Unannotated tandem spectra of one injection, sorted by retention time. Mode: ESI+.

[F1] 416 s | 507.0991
BIG PEAKS [above 30% of base peak]: 331.080; 177.053
MID-SIZE PEAKS [5-30%]: 332.085; 339.106
SMALL PEAKS [below 5%]: 321.103; 333.098; 183.104

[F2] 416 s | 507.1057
BIG PEAKS [above 30% of base peak]: 331.080; 177.054
MID-SIZE PEAKS [5-30%]: 332.083; 339.128
SMALL PEAKS [below 5%]: 507.105; 333.080; 235.152; 131.053; 392.236; 473.265; 330.126; 178.057

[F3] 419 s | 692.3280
BIG PEAKS [above 30% of base peak]: 311.148; 329.159
MID-SIZE PEAKS [5-30%]: 167.106; 330.159; 312.153; 149.104; 347.167; 621.296; 293.153; 85.059; 275.136; 311.240; 496.246

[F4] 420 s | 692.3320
BIG PEAKS [above 30% of base peak]: 311.152; 329.157; 149.092; 167.105
MID-SIZE PEAKS [5-30%]: 312.140; 330.166; 347.180; 278.126; 317.729; 121.113; 163.055; 262.741; 495.281
SMALL PEAKS [below 5%]: 622.275

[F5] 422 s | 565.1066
BIG PEAKS [above 30% of base peak]: 317.064
MID-SIZE PEAKS [5-30%]: 177.055; 127.037; 145.051; 318.065; 109.029; 339.100; 87.006; 105.018
SMALL PEAKS [below 5%]: 233.092; 318.130; 159.027; 99.046; 357.707; 81.056; 85.028; 319.066; 359.147

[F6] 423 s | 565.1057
BIG PEAKS [above 30% of base peak]: 317.066
MID-SIZE PEAKS [5-30%]: 177.054; 318.072; 319.062; 159.032; 127.046; 109.032; 97.028; 145.054
SMALL PEAKS [below 5%]: 231.047; 128.044; 128.096; 339.108; 161.057; 105.017

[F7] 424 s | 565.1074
BIG PEAKS [above 30% of base peak]: 317.064
MID-SIZE PEAKS [5-30%]: 318.068; 127.038; 177.051; 109.028; 159.037; 85.029; 145.045
SMALL PEAKS [below 5%]: 69.034; 81.031; 128.037; 339.099; 321.097; 97.031; 105.016; 178.060; 319.065

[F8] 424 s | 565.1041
BIG PEAKS [above 30% of base peak]: 317.066
MID-SIZE PEAKS [5-30%]: 318.067; 127.038; 85.029; 145.050; 177.056; 159.031
SMALL PEAKS [below 5%]: 105.020; 231.045; 109.029; 146.049; 81.032; 97.030; 99.044; 339.112; 87.008; 213.046; 319.073

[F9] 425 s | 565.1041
BIG PEAKS [above 30% of base peak]: 317.067
MID-SIZE PEAKS [5-30%]: 318.070; 127.038; 85.028; 145.048; 159.028; 109.029
SMALL PEAKS [below 5%]: 231.049; 177.052; 99.042; 105.019; 81.034; 87.008; 319.075

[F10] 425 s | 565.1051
BIG PEAKS [above 30% of base peak]: 317.066
MID-SIZE PEAKS [5-30%]: 318.068; 127.038; 177.051; 85.028; 145.048; 159.027
SMALL PEAKS [below 5%]: 109.030; 231.050; 105.019; 99.045; 73.029; 97.028; 317.246; 319.074; 69.031

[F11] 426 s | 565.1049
BIG PEAKS [above 30% of base peak]: 317.065
MID-SIZE PEAKS [5-30%]: 318.068; 127.039; 159.031; 145.050; 109.030; 85.028
SMALL PEAKS [below 5%]: 231.051; 177.055; 69.033; 105.020; 97.026; 147.027; 319.078; 213.039

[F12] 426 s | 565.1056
BIG PEAKS [above 30% of base peak]: 317.065
MID-SIZE PEAKS [5-30%]: 318.068; 127.038; 85.028; 159.031; 109.027; 145.050
SMALL PEAKS [below 5%]: 177.050; 105.017; 99.044; 231.054; 147.031

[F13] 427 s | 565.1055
BIG PEAKS [above 30% of base peak]: 317.065
MID-SIZE PEAKS [5-30%]: 318.066; 127.039; 85.029; 145.050; 109.028
SMALL PEAKS [below 5%]: 159.033; 105.019; 319.068; 99.043; 147.029; 231.048; 177.053; 81.032; 87.007; 69.033

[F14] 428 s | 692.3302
BIG PEAKS [above 30% of base peak]: 311.148; 329.162; 167.105
MID-SIZE PEAKS [5-30%]: 149.094; 312.151; 293.130; 473.179; 330.161; 177.058; 657.382; 474.225; 275.119; 244.165; 491.217

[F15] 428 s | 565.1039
BIG PEAKS [above 30% of base peak]: 317.066
MID-SIZE PEAKS [5-30%]: 318.069; 127.039; 85.028; 159.028; 145.047; 109.028; 105.019
SMALL PEAKS [below 5%]: 319.069; 99.043; 87.009; 231.048; 147.027

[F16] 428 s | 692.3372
BIG PEAKS [above 30% of base peak]: 311.148; 329.162; 149.094
MID-SIZE PEAKS [5-30%]: 312.148; 167.107; 293.133; 330.163; 473.188; 311.262
SMALL PEAKS [below 5%]: 163.077; 189.093; 404.162; 475.216; 97.041; 401.150

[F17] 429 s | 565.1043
BIG PEAKS [above 30% of base peak]: 317.065
MID-SIZE PEAKS [5-30%]: 127.040; 318.069; 85.027; 159.028; 145.048
SMALL PEAKS [below 5%]: 109.027; 231.052; 105.018; 81.033; 97.028; 319.067

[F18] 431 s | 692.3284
BIG PEAKS [above 30% of base peak]: 311.148; 329.160; 149.096; 167.107
MID-SIZE PEAKS [5-30%]: 312.153; 330.158; 293.139; 150.100; 473.195
SMALL PEAKS [below 5%]: 177.088; 329.289; 111.041; 314.166; 491.210; 509.225; 347.165; 177.052; 339.123; 474.205; 331.160; 475.210; 81.070; 127.034; 247.130; 163.038; 622.428

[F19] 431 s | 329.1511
BIG PEAKS [above 30% of base peak]: 149.096; 121.102
MID-SIZE PEAKS [5-30%]: 93.070; 97.033; 81.068; 167.108; 111.046; 150.101; 127.037; 83.062; 85.024; 149.159; 69.029; 105.072; 217.155; 109.026; 79.054; 101.060; 131.096

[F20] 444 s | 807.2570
BIG PEAKS [above 30% of base peak]: 317.066; 311.150; 149.096
MID-SIZE PEAKS [5-30%]: 329.156; 167.109; 293.142; 318.072; 312.154; 645.217; 627.199; 329.199; 121.105; 150.101; 340.129; 209.078; 330.157; 359.070; 339.103; 565.797

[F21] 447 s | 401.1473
BIG PEAKS [above 30% of base peak]: 165.055
MID-SIZE PEAKS [5-30%]: 205.084; 371.140; 167.070; 372.192; 177.099; 166.061; 151.076; 126.040; 93.081; 233.081; 372.146; 341.134; 137.059; 217.088
SMALL PEAKS [below 5%]: 175.026; 259.719; 342.128

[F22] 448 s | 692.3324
BIG PEAKS [above 30% of base peak]: 311.148; 329.159; 167.105
MID-SIZE PEAKS [5-30%]: 121.102; 312.153; 149.093; 347.175; 275.123; 293.130; 168.110; 477.247; 330.173; 621.277; 177.058; 331.161; 459.225; 621.337; 139.110; 353.144; 119.082; 491.263; 477.284

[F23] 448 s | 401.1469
BIG PEAKS [above 30% of base peak]: 165.054
MID-SIZE PEAKS [5-30%]: 371.155; 205.088; 151.078; 166.063; 167.070; 177.089; 233.085; 165.157; 152.077; 279.000
SMALL PEAKS [below 5%]: 73.030; 206.094; 217.074; 326.185; 372.156; 79.051; 139.077; 323.116; 337.131

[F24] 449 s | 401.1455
BIG PEAKS [above 30% of base peak]: 165.055
MID-SIZE PEAKS [5-30%]: 371.149; 372.149; 151.077; 167.065; 371.206; 205.088; 233.095; 166.061; 177.092; 139.072; 217.053; 341.142; 121.103; 324.127; 325.145; 325.201

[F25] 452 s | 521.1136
BIG PEAKS [above 30% of base peak]: 317.063; 318.070
MID-SIZE PEAKS [5-30%]: 127.040; 177.057; 109.025; 187.057; 81.031; 145.114; 387.171; 213.130

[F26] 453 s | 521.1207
BIG PEAKS [above 30% of base peak]: 317.063
MID-SIZE PEAKS [5-30%]: 318.074; 109.024; 187.063; 177.054; 81.030; 153.860; 71.042; 127.035; 187.182; 219.185; 318.177
SMALL PEAKS [below 5%]: 350.101

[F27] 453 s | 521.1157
BIG PEAKS [above 30% of base peak]: 317.066
MID-SIZE PEAKS [5-30%]: 187.062; 318.073; 109.028; 127.040; 177.051; 147.044; 69.032; 333.124; 95.088; 85.029; 319.129; 358.175
SMALL PEAKS [below 5%]: 303.158

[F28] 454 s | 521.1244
BIG PEAKS [above 30% of base peak]: 317.067
MID-SIZE PEAKS [5-30%]: 318.069; 109.030; 127.038; 187.062; 177.057; 149.094; 188.069; 99.056; 195.065; 97.028; 119.079

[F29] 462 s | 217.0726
BIG PEAKS [above 30% of base peak]: 174.066; 158.072; 159.044
MID-SIZE PEAKS [5-30%]: 189.093; 145.062; 131.049; 143.050; 144.056; 129.070; 128.064; 146.070; 115.055; 155.058; 160.048; 175.074; 156.055; 103.056; 116.060; 173.057
SMALL PEAKS [below 5%]: 157.064; 127.062; 93.073; 117.072; 142.041; 133.068; 191.090; 188.085; 190.093

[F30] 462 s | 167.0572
BIG PEAKS [above 30% of base peak]: 124.053; 108.057; 96.057; 139.075; 81.033; 77.038; 95.050; 109.029; 94.042
MID-SIZE PEAKS [5-30%]: 109.063; 79.052; 78.045; 92.025; 67.054; 93.030; 65.042; 123.047; 125.056; 138.070; 66.046; 107.051; 115.039
SMALL PEAKS [below 5%]: 91.051; 140.079; 93.069; 111.076; 110.046

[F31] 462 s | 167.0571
BIG PEAKS [above 30% of base peak]: 124.052; 108.056; 96.057; 139.075; 95.050; 77.038; 81.032; 94.041
MID-SIZE PEAKS [5-30%]: 109.031; 78.045; 123.042; 92.027; 125.055; 109.064; 79.053; 105.041; 67.053; 107.044; 65.041; 91.053; 140.084
SMALL PEAKS [below 5%]: 97.060; 83.050; 120.081; 66.043; 135.053

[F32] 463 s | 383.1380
BIG PEAKS [above 30% of base peak]: 195.065; 189.093; 151.075
MID-SIZE PEAKS [5-30%]: 196.069; 217.083; 305.118; 179.070; 365.141; 165.054; 139.078; 366.131; 325.135; 350.120; 334.123; 306.127; 335.120; 174.067; 158.071; 245.084; 167.070; 336.122; 325.185; 326.169; 335.170; 168.160; 321.103; 180.064
SMALL PEAKS [below 5%]: 291.090

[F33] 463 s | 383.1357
BIG PEAKS [above 30% of base peak]: 195.065; 189.092
MID-SIZE PEAKS [5-30%]: 151.078; 139.075; 179.069; 217.084; 365.136; 305.116; 196.072; 167.069; 335.123; 306.126; 165.060; 291.110; 334.117; 325.140; 190.098; 350.119; 366.133; 337.140; 321.109; 152.077; 180.050; 319.113; 333.107
SMALL PEAKS [below 5%]: 108.049; 326.152; 193.049

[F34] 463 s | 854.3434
BIG PEAKS [above 30% of base peak]: 217.086; 235.097; 167.069
MID-SIZE PEAKS [5-30%]: 189.093; 355.157; 218.091; 356.154; 383.144; 168.074; 236.103
SMALL PEAKS [below 5%]: 401.150; 418.182; 190.095; 325.146; 384.152; 337.152; 357.164; 484.035

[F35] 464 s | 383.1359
BIG PEAKS [above 30% of base peak]: 195.066; 189.090; 151.076; 305.118
MID-SIZE PEAKS [5-30%]: 217.086; 139.078; 365.142; 196.068; 306.125; 179.069; 325.146; 335.124; 165.051; 334.124; 167.074; 190.094; 174.066; 350.125; 337.139; 333.110; 310.128; 307.113
SMALL PEAKS [below 5%]: 218.090; 321.112; 326.148; 136.058; 193.051; 152.075

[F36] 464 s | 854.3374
BIG PEAKS [above 30% of base peak]: 217.086; 235.095; 167.071
MID-SIZE PEAKS [5-30%]: 189.092; 355.154; 218.093; 236.099; 356.157; 383.148; 401.166; 168.072
SMALL PEAKS [below 5%]: 190.094; 337.145; 325.144; 139.074

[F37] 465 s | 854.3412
BIG PEAKS [above 30% of base peak]: 217.086; 235.099; 167.070; 355.156
MID-SIZE PEAKS [5-30%]: 189.091; 218.090; 383.151; 236.102; 168.075; 356.154; 337.145
SMALL PEAKS [below 5%]: 401.156; 151.076; 190.094; 237.101; 752.258; 676.573; 139.073; 211.126

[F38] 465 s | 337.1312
BIG PEAKS [above 30% of base peak]: 305.117; 306.122
MID-SIZE PEAKS [5-30%]: 261.096; 275.110; 307.133; 322.121; 276.112; 291.109; 262.085
SMALL PEAKS [below 5%]: 292.103; 177.060; 277.125; 289.085; 245.112; 290.095; 219.070; 176.079; 93.066

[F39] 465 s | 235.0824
BIG PEAKS [above 30% of base peak]: 151.076; 158.073; 174.066; 138.066; 189.092
MID-SIZE PEAKS [5-30%]: 145.065; 131.048; 165.088; 159.046; 175.074; 136.051; 147.080; 91.056; 129.071; 146.074; 143.047; 150.071; 207.090; 202.077; 190.058; 105.067; 148.099; 128.057; 107.053; 152.079; 179.116; 192.060; 145.102

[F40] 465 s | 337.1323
BIG PEAKS [above 30% of base peak]: 305.117; 306.122
MID-SIZE PEAKS [5-30%]: 307.121; 275.103; 290.097; 177.054; 261.085; 291.102; 75.044; 263.111; 262.092
SMALL PEAKS [below 5%]: 235.116; 145.029; 322.123; 208.187; 248.082; 264.131; 149.059; 305.227

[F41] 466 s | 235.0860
BIG PEAKS [above 30% of base peak]: 151.076; 174.067; 158.071; 189.093
MID-SIZE PEAKS [5-30%]: 159.041; 138.066; 150.065; 131.047; 107.050; 145.065; 165.092; 159.068; 217.078; 175.076; 115.052; 105.067; 144.049; 160.043; 207.094; 143.052; 139.068; 121.064; 132.049; 103.053; 164.082; 145.098; 91.055; 190.086

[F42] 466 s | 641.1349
BIG PEAKS [above 30% of base peak]: 177.053
MID-SIZE PEAKS [5-30%]: 339.107; 303.044; 178.055; 303.085; 321.106
SMALL PEAKS [below 5%]: 117.033; 304.056; 145.025

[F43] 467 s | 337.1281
BIG PEAKS [above 30% of base peak]: 305.117; 306.129
MID-SIZE PEAKS [5-30%]: 261.087; 291.105; 290.088; 177.054; 275.102; 322.128
SMALL PEAKS [below 5%]: 262.095; 109.036; 263.102; 307.150; 292.111; 119.087; 133.035

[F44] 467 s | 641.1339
BIG PEAKS [above 30% of base peak]: 177.055
MID-SIZE PEAKS [5-30%]: 303.048; 178.062; 339.108; 321.097; 304.054; 340.130
SMALL PEAKS [below 5%]: 197.102; 195.063; 253.127; 261.085; 264.189; 109.035; 333.738

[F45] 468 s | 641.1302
BIG PEAKS [above 30% of base peak]: 177.055
MID-SIZE PEAKS [5-30%]: 178.057; 303.054; 163.042; 321.102; 371.845; 339.105
SMALL PEAKS [below 5%]: 325.088; 117.033; 195.063

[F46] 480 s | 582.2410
BIG PEAKS [above 30% of base peak]: 151.075; 219.102
MID-SIZE PEAKS [5-30%]: 81.034; 220.106; 385.167; 367.163; 205.085; 177.093
SMALL PEAKS [below 5%]: 178.092; 152.081; 339.158; 189.089; 265.110; 249.111; 368.162; 179.071; 359.234; 220.174; 167.075; 403.187; 177.055; 247.096; 335.123; 119.092; 299.137; 306.137; 338.146; 137.061

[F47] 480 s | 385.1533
BIG PEAKS [above 30% of base peak]: 179.070; 151.075
MID-SIZE PEAKS [5-30%]: 180.071; 349.144; 191.070; 136.051; 165.057; 195.067; 339.155; 152.074; 217.087; 367.154; 335.110; 151.143; 181.042
SMALL PEAKS [below 5%]: 308.141; 196.059; 336.127; 201.088; 305.121; 334.167; 167.119; 166.061; 295.132; 111.096; 189.096; 288.197; 294.123

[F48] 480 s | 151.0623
BIG PEAKS [above 30% of base peak]: 107.050; 105.032
MID-SIZE PEAKS [5-30%]: 77.039; 90.048; 135.045; 79.052; 108.056; 106.041; 91.055; 78.049; 89.038; 80.063

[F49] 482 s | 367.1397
BIG PEAKS [above 30% of base peak]: 305.116; 306.122
MID-SIZE PEAKS [5-30%]: 337.145; 284.107; 189.089; 179.070; 299.125; 275.106; 290.094
SMALL PEAKS [below 5%]: 151.073; 308.131; 307.130; 291.103; 337.201; 262.094; 333.099; 261.132

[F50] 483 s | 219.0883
BIG PEAKS [above 30% of base peak]: 151.076
MID-SIZE PEAKS [5-30%]: 81.032; 107.048; 152.080; 174.069; 108.056; 91.055; 175.072
SMALL PEAKS [below 5%]: 135.044; 136.052; 115.048; 106.041; 160.095; 188.087; 159.075; 117.071; 189.067; 147.116; 131.081; 81.068; 132.056

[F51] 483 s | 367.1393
BIG PEAKS [above 30% of base peak]: 305.117; 306.121
MID-SIZE PEAKS [5-30%]: 337.144
SMALL PEAKS [below 5%]: 307.133; 275.113; 284.106; 179.071; 299.126; 291.107; 75.043; 338.157; 189.090; 323.124; 292.095; 201.087; 300.125

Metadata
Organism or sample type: Eremophila stenophylla
Mass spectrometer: micrOTOF-Q II
This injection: phylogenetic clade: h3; material: leaf extract; setting: eremean
Project: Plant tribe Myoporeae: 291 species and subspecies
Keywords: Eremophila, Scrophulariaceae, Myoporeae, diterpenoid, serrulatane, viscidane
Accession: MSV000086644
